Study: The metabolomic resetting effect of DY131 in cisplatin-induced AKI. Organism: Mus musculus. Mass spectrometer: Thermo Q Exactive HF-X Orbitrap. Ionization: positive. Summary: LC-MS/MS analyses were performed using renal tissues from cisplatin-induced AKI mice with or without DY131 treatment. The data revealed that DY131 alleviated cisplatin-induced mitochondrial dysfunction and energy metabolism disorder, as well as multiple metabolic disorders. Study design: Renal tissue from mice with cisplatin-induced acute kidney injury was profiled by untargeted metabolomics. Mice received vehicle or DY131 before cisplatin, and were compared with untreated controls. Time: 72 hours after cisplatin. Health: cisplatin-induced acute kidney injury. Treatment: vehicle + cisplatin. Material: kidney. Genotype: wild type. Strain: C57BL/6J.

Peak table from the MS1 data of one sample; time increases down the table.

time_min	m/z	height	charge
11.04	216.1	6.6e3	-
11.05	169.1	2.2e5	-
11.08	104.1	2.1e5	-
11.08	182.1	3.1e4	-
11.08	334.1	7.4e3	-
11.10	208.2	2.1e5	-
11.10	74.1	6.1e4	-
11.10	227.2	2.5e4	-
11.12	258.1	3.6e4	-
11.12	197.1	1.1e4	-
11.12	241.0	1.0e4	-
11.13	85.1	2.4e4	-
11.13	536.2	2.3e4	-
11.13	253.1	1.8e4	-
11.13	223.1	9.3e3	-
11.13	203.0	8.4e3	-
11.13	304.1	7.6e3	-
11.13	365.1	7.5e3	-
11.15	137.0	1.6e5	-
11.15	226.2	1.3e5	-
11.15	236.1	3.4e4	-
11.15	289.3	3.3e4	-
11.15	173.1	2.8e4	-
11.15	224.2	2.0e4	-
11.16	97.1	1.1e5	-
11.16	291.1	7.6e3	-
11.18	179.1	1.8e4	-
11.20	194.2	1.2e5	-
11.20	213.2	2.2e4	-
11.20	184.1	1.3e4	-
11.20	685.2	7.5e3	-
11.21	142.1	8.9e4	-
11.21	182.1	3.4e4	-
11.21	196.1	9.3e3	-
11.21	417.2	7.7e3	-
11.21	808.6	7.1e3	-
11.21	223.0	6.3e3	-
11.23	124.1	7.4e4	-
11.23	229.1	1.1e4	-
11.23	214.1	9.6e3	-
11.23	235.2	8.2e3	-
11.24	292.2	1.0e4	-
11.24	220.2	8.1e3	-
11.24	298.2	6.1e3	-
11.26	364.1	3.4e4	1
11.26	241.1	1.6e4	-
11.26	338.1	1.2e4	-
11.26	766.5	8.6e3	-
11.27	174.1	2.9e4	-
11.29	113.1	5.8e4	-
11.29	177.1	1.8e4	-
11.29	307.2	6.7e3	-
11.29	304.1	6.6e3	-
11.29	415.2	6.1e3	-
11.29	785.6	5.2e3	-
11.31	137.0	1.7e5	-
11.31	95.1	5.5e4	-
11.31	289.3	3.6e4	-
11.31	247.1	2.6e4	-
11.31	253.1	2.0e4	-
11.31	314.2	1.1e4	-
11.31	254.1	9.4e3	-
11.31	313.2	8.0e3	-
11.31	685.2	7.0e3	-
11.32	236.1	2.9e4	-
11.35	74.1	1.1e5	-
11.35	182.1	3.2e4	-
11.35	224.2	2.2e4	-
11.35	538.2	1.1e4	-
11.37	208.2	2.1e5	-
11.37	169.1	2.1e5	-
11.37	288.3	2.0e5	-
11.37	187.1	5.9e4	-
11.37	381.2	7.2e3	-
11.38	106.1	2.9e4	-
11.38	206.1	1.3e4	-
11.38	201.1	7.4e3	-
11.40	137.0	1.6e5	-
11.40	85.1	2.5e4	-
11.40	210.2	2.2e4	-
11.40	177.1	1.7e4	-
11.42	288.3	2.0e5	-
11.42	346.1	3.1e4	-
11.42	198.2	1.4e4	-
11.42	432.2	1.2e4	-
11.42	202.1	1.1e4	-
11.42	145.1	6.8e3	-
11.43	179.0	2.8e4	-
11.43	266.1	2.1e4	-
11.43	768.6	1.1e4	-
11.43	420.3	8.4e3	-
11.43	251.0	7.8e3	-
11.45	352.3	7.4e3	-
11.46	113.1	6.0e4	-
11.46	236.1	2.7e4	-
11.48	141.1	3.8e4	-
11.48	182.1	3.5e4	-
11.48	200.1	1.4e4	-
11.50	104.1	2.8e5	-
11.50	137.0	1.7e5	-
11.50	226.2	1.2e5	-
11.50	295.1	7.8e3	-
11.50	235.2	7.5e3	-
11.50	439.2	7.3e3	-
11.51	208.2	1.9e5	-
11.51	194.2	1.2e5	-
11.51	256.3	6.7e4	-
11.51	85.1	3.1e4	-
11.51	184.2	1.3e4	-
11.51	161.1	1.1e4	-
11.51	75.1	1.1e4	-
11.51	810.6	7.3e3	-
11.51	324.1	6.0e3	-
11.53	213.2	1.9e4	-
11.53	81.0	1.0e4	-
11.53	354.3	7.7e3	-
11.53	203.0	6.6e3	-
11.54	236.1	3.3e4	-
11.57	169.1	1.9e5	-
11.57	782.6	9.9e3	-
11.59	254.1	8.3e3	-
11.61	137.0	1.6e5	-
11.61	187.1	5.2e4	-
11.62	124.1	7.7e4	-
11.62	194.0	1.4e4	-
11.62	278.1	8.7e3	-
11.62	284.1	7.6e3	-
11.62	189.2	6.5e3	-
11.67	208.2	1.9e5	-
11.67	150.1	1.3e4	-
11.67	248.1	8.2e3	-
11.67	347.1	7.4e3	-
11.69	323.2	8.0e3	-
11.69	251.1	7.1e3	-
11.70	106.1	3.1e4	-
11.72	95.1	5.0e4	-
11.72	206.1	1.0e4	-
11.72	365.1	6.5e3	-
11.72	298.1	5.3e3	-
11.72	734.6	5.1e3	-
11.73	216.1	5.3e3	-
11.75	257.3	1.7e4	-
11.78	329.1	7.0e3	-
11.80	106.1	2.6e4	-
11.80	420.3	6.1e3	-
11.81	225.2	1.0e4	-
11.83	288.3	1.9e5	-
11.83	354.3	7.4e3	-
11.84	104.1	2.1e5	-
11.84	81.0	1.3e4	-
11.84	433.3	8.6e3	-
11.84	246.1	7.3e3	-
11.86	95.1	4.5e4	-
11.88	292.2	8.4e3	-
11.88	359.1	6.9e3	-
11.89	169.1	2.1e5	-
11.89	208.2	1.9e5	-
11.89	236.1	2.8e4	-
11.91	182.1	3.0e4	-
11.91	161.1	9.8e3	-
11.91	189.1	5.9e3	-
11.92	187.1	6.4e4	-
11.92	113.1	5.6e4	-
